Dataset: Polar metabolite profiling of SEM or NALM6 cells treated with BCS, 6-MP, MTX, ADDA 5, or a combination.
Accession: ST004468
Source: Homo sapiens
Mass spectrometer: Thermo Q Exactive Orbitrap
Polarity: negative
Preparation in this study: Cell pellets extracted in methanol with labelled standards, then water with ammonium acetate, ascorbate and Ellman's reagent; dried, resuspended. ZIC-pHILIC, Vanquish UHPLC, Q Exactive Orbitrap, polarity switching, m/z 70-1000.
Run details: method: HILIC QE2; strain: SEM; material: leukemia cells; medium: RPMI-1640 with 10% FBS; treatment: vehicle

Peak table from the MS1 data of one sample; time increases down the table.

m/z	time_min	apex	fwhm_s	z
118.031	3.03	1.5e5	13	-
165.994	3.03	1.3e5	18	-
533.992	3.05	2.4e5	9	-
265.029	3.05	1.3e5	16	1
397.947	3.10	2.2e6	4	1
366.970	3.10	1.8e6	12	-
446.971	3.10	1.2e6	4	1
490.881	3.10	1.2e6	15	1
121.031	3.10	1.1e6	18	-
199.983	3.10	1.0e6	28	-
81.046	3.10	8.4e5	87	-
118.043	3.10	7.1e5	82	-
90.010	3.10	6.2e5	9	-
157.053	3.10	5.3e5	63	-
339.030	3.10	5.2e5	23	1
407.002	3.10	5.0e5	4	1
442.932	3.10	4.4e5	4	1
160.053	3.10	3.4e5	19	-
146.074	3.10	3.2e5	44	-
186.079	3.10	3.1e5	57	-
220.019	3.10	2.8e5	4	-
192.031	3.10	2.6e5	12	-
93.009	3.10	2.4e5	58	-
201.079	3.10	2.0e5	31	-
368.966	3.10	1.9e5	4	-
216.090	3.10	1.8e5	53	-
184.064	3.10	1.8e5	40	-
89.014	3.10	1.7e5	15	-
185.084	3.10	1.6e5	40	-
142.042	3.10	1.5e5	28	-
197.978	3.10	1.5e5	13	-
522.853	3.10	1.5e5	22	-
118.006	3.10	1.4e5	25	-
200.095	3.10	1.4e5	46	-
133.061	3.10	1.4e5	37	-
214.074	3.10	1.3e5	25	-
219.042	3.13	2.0e5	19	-
186.114	3.13	1.5e5	22	-
79.030	3.13	1.5e5	64	-
121.031	3.18	9.2e5	9	-
564.004	3.18	2.1e5	13	1
197.977	3.18	1.3e5	9	-
114.021	3.25	1.8e5	66	-
396.999	3.27	3.7e5	15	1
202.036	3.27	1.9e5	13	-
209.057	3.27	1.9e5	31	-
340.014	3.27	1.8e5	15	-
378.988	3.30	1.7e6	17	1
149.048	3.35	2.4e5	31	-
135.069	3.35	2.3e5	47	-
166.063	3.35	2.2e5	40	-
134.074	3.35	2.1e5	46	-
193.074	3.35	1.8e5	9	-
179.058	3.35	1.7e5	6	-
158.073	3.35	1.4e5	12	-
140.048	3.35	1.3e5	7	-
174.079	3.35	1.3e5	15	-
291.983	3.37	2.5e5	25	-
368.975	3.42	2.2e5	15	-
220.019	3.42	1.8e5	4	-
139.024	3.42	1.4e5	15	-
290.979	3.45	2.0e6	16	-
135.031	3.45	1.3e6	13	-
89.024	3.45	9.0e5	16	-
152.000	3.45	6.7e5	16	-
461.908	3.45	5.7e5	7	-
275.987	3.45	5.1e5	22	-
287.997	3.45	5.1e5	6	-
175.026	3.45	4.6e5	25	-
276.980	3.45	3.3e5	18	-
140.000	3.45	3.1e5	12	-
193.063	3.45	2.9e5	25	-
183.984	3.45	2.4e5	25	-
106.997	3.45	2.0e5	16	-
414.920	3.45	1.7e5	19	-
153.989	3.45	1.6e5	10	-
175.052	3.45	1.6e5	24	-
167.000	3.45	1.5e5	10	-
458.876	3.45	1.3e5	16	-
212.966	3.45	1.3e5	6	-
392.986	3.47	2.0e5	18	-
383.976	3.47	1.7e5	25	-
151.965	3.47	1.7e6	48	-
186.005	3.47	6.2e5	15	-
163.052	3.47	3.4e5	65	-
161.010	3.47	3.0e5	15	-
194.012	3.47	2.1e5	12	-
462.899	3.49	2.3e5	25	-
153.960	3.49	2.0e5	13	-
246.989	3.49	1.9e5	6	-
154.988	3.49	1.9e5	7	-
87.045	3.49	1.9e5	35	-
197.003	3.49	1.5e5	13	-
292.974	3.49	1.5e5	16	-
458.943	3.49	1.5e5	25	-
184.980	3.49	1.4e5	6	-
195.004	3.49	1.3e5	10	-
166.063	3.52	1.3e5	10	-
237.052	3.54	2.3e5	3	-
177.998	3.54	2.0e5	29	-
